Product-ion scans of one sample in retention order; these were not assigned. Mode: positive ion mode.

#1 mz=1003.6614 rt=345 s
Weak (below 10%): 229.0804	374.1653	673.3810	380.2069	395.1821	479.6870	358.1993	381.1932	691.3328	60.9370	671.4042	243.1036
Medium (10-50%): 692.4146	339.1869	379.1793	392.1828	333.1695	694.4325	357.1999	257.1171	382.2037	230.0879	688.7083	269.1075	435.1652	693.4162	694.3849
Strong (above 50% of base peak): 691.4103

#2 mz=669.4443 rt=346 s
Weak (below 10%): 217.0793	257.1099	230.0807	360.2184	361.2202	335.2173	218.0882	269.1069
Medium (10-50%): 229.0798	339.1898	358.2031	340.1915	359.2172
Strong (above 50% of base peak): 357.2005

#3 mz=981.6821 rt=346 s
Weak (below 10%): 211.0617	333.1713	334.1704	269.1096	384.1828	668.4008	159.0423	341.1909	227.0609	351.1798	370.2093	228.0681	352.1725	224.0717	356.7859	664.4349	241.0754	334.2258
Medium (10-50%): 339.1892	358.2028	670.4354	671.4262	340.1944	217.0773	230.0838
Strong (above 50% of base peak): 357.1986	669.4286	229.0796

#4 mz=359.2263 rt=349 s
Weak (below 10%): 190.0937	247.1306	262.1170	181.1183	150.0669	217.0829	341.1987	342.2147	317.1143	218.0768	191.0405	288.1317	232.1293	270.1020	193.0837
Medium (10-50%): 229.0798	357.2004	271.1292	189.0874	135.0759	231.1301	339.1898
Strong (above 50% of base peak): 230.1273

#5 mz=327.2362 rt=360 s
Medium (10-50%): 64.0249	141.0638	169.1020	267.1752	211.0534	217.1808	145.0942	265.1296	168.0864	169.1227	121.0988	175.1150	195.1081	54.0406	159.1123	199.1488	243.2029	307.2105	325.1551	250.9707	259.1041
Strong (above 50% of base peak): 325.2086	146.1100	209.1321	125.0198	291.2136	249.0982	48.0110

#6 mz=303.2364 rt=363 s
Medium (10-50%): 143.0819	169.1006	219.1345	145.1005	283.1994	171.1095	177.0947	187.1435	137.1296	131.0838	205.1160	149.1326	157.1002	183.1153	213.1284
Strong (above 50% of base peak): 285.2182	301.2138	267.2058	117.0702	241.1882	201.1271	161.1292	243.2093	91.0552	233.1499	257.1919	159.1135	199.1119

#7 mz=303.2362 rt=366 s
Weak (below 10%): 119.0830	145.1006	283.2056	157.0990	217.1553	175.1455	171.1126	201.1261	245.0713	167.1062	286.2214	131.0895	241.1933	161.0942	189.1660	149.0942	187.1467	117.0680	169.1021	203.1092	215.1747	197.1318	233.1539	128.0603
Medium (10-50%): 301.2150	285.2198
Strong (above 50% of base peak): 301.1401

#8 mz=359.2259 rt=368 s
Weak (below 10%): 219.0965	302.1374	150.0606	121.0220	161.1311	283.2074	293.2110	230.0971	301.2128	357.1919	216.1427	158.1187	179.0667	257.1091	303.1394	131.0482	149.1353	300.2362
Medium (10-50%): 215.1395	301.1397	341.2063	318.2415	232.1009
Strong (above 50% of base peak): 231.0981

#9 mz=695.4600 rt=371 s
Weak (below 10%): 337.2417	247.1390	171.0384	223.1283	172.0460	149.0964	235.1259	197.0480	463.3128	217.9824
Medium (10-50%): 383.2144	363.1922	191.0677	360.2189	342.2108	361.2259	382.2015	341.2055	257.1078	384.2134	213.0449	419.1781	231.0974	233.1108	485.2919	215.1406
Strong (above 50% of base peak): 359.2169	381.2008

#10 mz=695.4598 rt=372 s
Weak (below 10%): 214.0481	233.1076	274.1900	657.4099	315.9796	427.2123	132.9874	201.0522	469.7397	171.0306
Medium (10-50%): 383.2145	191.0667	382.2018	361.2307	257.1102	341.2045	360.2158	363.1863	159.0360	364.1944	365.2061	235.1278	353.1898	231.0866	362.2422	384.2177
Strong (above 50% of base peak): 359.2155	381.2007

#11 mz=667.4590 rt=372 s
Weak (below 10%): 359.2124	227.0639	337.2274	237.1147	349.1692	631.4232	347.1786	243.0852
Medium (10-50%): 336.1924	371.2046	240.0967	275.1188	351.1860	209.0851	354.2002	535.3276	357.1801	439.2354	258.1046	227.0930	333.1897	317.1743	355.2037	337.1948
Strong (above 50% of base peak): 335.1876	239.0924	353.1992	257.1051

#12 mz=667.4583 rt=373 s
Weak (below 10%): 440.2398	350.1776	351.1761	227.1012	253.1121	267.1221	333.1739	217.0318	467.2592	537.3314	451.2271
Medium (10-50%): 257.1047	336.1921	240.0965	371.2119	275.1172	439.2354	354.2025	258.1080	535.3323	536.3330	209.0810	337.2366	359.2168	271.1207
Strong (above 50% of base peak): 239.0948	335.1872	353.2001

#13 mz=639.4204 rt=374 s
Medium (10-50%): 361.2345	360.2130	279.2188	302.1433	239.0919	280.1174	317.1949	413.2021	149.1283	327.2265	484.7448	227.1184	302.2189	342.1836	556.3538	636.4371	120.0894	288.1116	326.2156	393.3474	183.1328	240.1028	371.2845	145.0203	232.1399	280.2440
Strong (above 50% of base peak): 359.2193	301.1407

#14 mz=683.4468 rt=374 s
Strong (above 50% of base peak): 371.2192	371.1643	259.0920	572.3820	200.1026	134.9619	181.1184	372.1766	264.8874	353.2018	373.2352	681.4036	293.1127	383.2292	467.2592	679.3663	156.9773	244.1263	370.2191	437.2209	192.9960	225.1311	371.3266	667.4306	186.0858	199.1184	348.1293	375.2180

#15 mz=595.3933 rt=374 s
Medium (10-50%): 380.2816	165.1266	435.2381	124.1294	256.2997	232.1338	263.2541
Strong (above 50% of base peak): 593.4805	319.2209	183.1409	279.2288	297.2445	315.2024	382.1857	175.1445	509.2772	121.1035	145.1066	235.2402	479.3706	509.1678	523.1077	289.2207	181.1210	229.9919	169.0843	191.1425	261.0178

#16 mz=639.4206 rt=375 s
Medium (10-50%): 362.2287	147.1131	363.2232	169.1285	257.1024	337.2306	553.3171	335.2115	283.1036	555.3362	349.7879	241.1905	328.8670	163.1108	220.1453	296.1706	613.3503	302.2158	359.1821	321.1992	420.2225	325.1707	148.8758	195.0672
Strong (above 50% of base peak): 359.2182	301.1413	183.1411	191.0649

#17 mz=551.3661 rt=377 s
Medium (10-50%): 465.2621	548.5134	257.1096	353.3513	287.0888	156.0759	138.0850	147.1201	526.9931	350.1635	263.0667	533.2731	171.0609	409.0453	534.8625	120.0872	359.1778	492.2094	293.1126	336.1868	185.0744	209.1096	335.1914	452.2252	139.0714
Strong (above 50% of base peak): 235.1287	466.2437	337.2369

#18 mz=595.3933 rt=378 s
Strong (above 50% of base peak): 279.2249	279.1245	214.1326	478.2064	509.2636	337.2274	315.1885	592.8260	280.2535	310.0395	560.4069	421.3733	449.2541	184.1007	255.2138	269.2388	316.1991	575.4755	226.9471	297.1358	281.2307	593.4173	223.1671	227.1210	232.0971	287.1458	325.2308	387.1778

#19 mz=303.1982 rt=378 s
Medium (10-50%): 113.0948	171.1087	201.1604	274.1367	301.1817	145.1002	225.0740	117.0637	217.1634	231.1702	260.1659	107.0853	177.0934	239.1018	249.1809
Strong (above 50% of base peak): 267.2096	93.0670	131.0870	301.2170	301.1435	149.1322	286.2190	151.1130	121.0989	245.1906	180.0990	143.0855	207.1683

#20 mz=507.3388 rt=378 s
Medium (10-50%): 171.0650	397.9826	222.1484	255.1789	333.2007	81.9159	351.1618	257.0964	449.1950	317.1767	243.1374	296.0979	153.0249	230.1152	396.2375	495.2469	224.1314	143.0851	247.1610	342.2383	201.0663	314.2203	391.1708	505.3523	259.1205
Strong (above 50% of base peak): 421.2073	142.0609	335.1905

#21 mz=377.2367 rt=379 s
Weak (below 10%): 319.1836	137.0558	281.1739	375.2146	234.1567	335.1841	279.2268	247.0895
Medium (10-50%): 264.1661	375.2503
Strong (above 50% of base peak): 263.1609

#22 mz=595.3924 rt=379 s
Medium (10-50%): 287.1766	403.3815	391.3723	584.5358	281.1110	281.2044	501.9540	165.1274	247.1740	279.1955	387.1980	545.4323	147.1154	155.1105	307.2184	451.3074	581.4706
Strong (above 50% of base peak): 303.1871	279.2301	407.3286	593.4785	509.2605	586.9056	315.1967	363.2177	419.1952	262.1032	297.2550

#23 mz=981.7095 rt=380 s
Weak (below 10%): 354.2011	336.1913	317.1866	239.0907	385.2033	384.1811	509.2996	369.1935	212.0655	672.4534	355.2057	669.4474
Medium (10-50%): 359.2166	668.4504	353.1992	383.1762	229.0750	673.4617	507.2988	217.0776	247.0836	230.0757	631.4214	525.3115	371.2124
Strong (above 50% of base peak): 667.4460	335.1867	211.0634

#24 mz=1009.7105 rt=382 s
Weak (below 10%): 690.4316	213.0985	363.1886	211.0658	508.3017	353.1992	377.1874	691.4363	239.0993	380.1421
Medium (10-50%): 696.4443	360.2173	217.0792	205.0790	173.0173	335.1909	382.2017	697.4521	188.0768	383.2098	668.4471	692.4500	215.0632	203.0656
Strong (above 50% of base peak): 695.4453	359.2148	381.2005	341.2052

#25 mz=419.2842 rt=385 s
Medium (10-50%): 235.1297	272.1667	335.1929	229.0718	279.0458	417.2216	219.1001	360.2213	188.0824	136.1040	313.1768	140.1506	339.2417	359.2126	217.0783	241.1434	289.1712	207.0970	357.1620	220.1151	266.2426	145.0343	271.1531	298.2387	318.9478	323.0270
Strong (above 50% of base peak): 337.2352	338.2346

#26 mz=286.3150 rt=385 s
Strong (above 50% of base peak): 176.1570	98.0965	165.1613	211.0552	225.1306	135.1159	195.1889	207.0766	208.1835	149.8312	95.0843	143.0851	207.1682	268.2970	129.0667	149.0915	116.1031	284.2882	284.3312	169.1099	134.1052	213.1289	201.0973	225.0679	229.0657	241.1928	243.0820

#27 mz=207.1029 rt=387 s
Medium (10-50%): 123.0397	181.0499	197.0462	121.1022	139.0030	105.0268	119.0140	138.0870	145.0558	151.0027	164.1098	146.1004	147.0684	106.0342	114.0342	158.0810	203.0351	107.0838	126.0456	135.1258	153.0666	175.0070	96.0219	125.0777
Strong (above 50% of base peak): 186.1072	168.0937	195.1127	177.0983

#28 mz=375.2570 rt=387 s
Medium (10-50%): 229.0595	242.1332	251.1255	307.9610	149.1254	155.1048	203.0947	232.1453	341.0864
Strong (above 50% of base peak): 263.1651	279.1554	278.1458	353.1893	249.1209	177.1277	213.0997	303.1530	291.1966	123.0736	239.8685	263.1242	151.0712	107.0872	177.0429	207.0936	229.0956	255.2263	348.1989

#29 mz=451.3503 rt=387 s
Weak (below 10%): 207.1451
Medium (10-50%): 415.3178	435.3515	434.3357	397.3047	245.2171	275.1949	263.2341	253.1922	121.0973	119.0944	416.3384	135.0040	263.1985	224.1282	188.1216	251.0559	175.1466	293.2143	243.1780	244.2064	317.2576	109.0985	131.0898	149.0950	163.1457	201.1259
Strong (above 50% of base peak): 433.3299

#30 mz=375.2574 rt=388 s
Medium (10-50%): 225.1546
Strong (above 50% of base peak): 373.2282	279.1587	245.0519	281.1772	206.1040	229.1260	178.9230	337.2491	249.1236	297.2463	230.1303	334.1677	155.0703	211.0739	373.2036	163.0696	210.1554	301.1675	307.2178	317.2227	343.1483	261.1563	261.2199	353.1940	359.2150	149.0551	264.1586

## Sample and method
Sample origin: Cyanobacteria
Mass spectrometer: maXis
Preparation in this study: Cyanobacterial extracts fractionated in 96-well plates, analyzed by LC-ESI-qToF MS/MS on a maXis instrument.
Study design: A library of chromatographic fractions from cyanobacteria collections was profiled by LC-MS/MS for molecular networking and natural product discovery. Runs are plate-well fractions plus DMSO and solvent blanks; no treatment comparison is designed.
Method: LC-ESI-qToF MS/MS, maXis
Study: Cyanobacteria
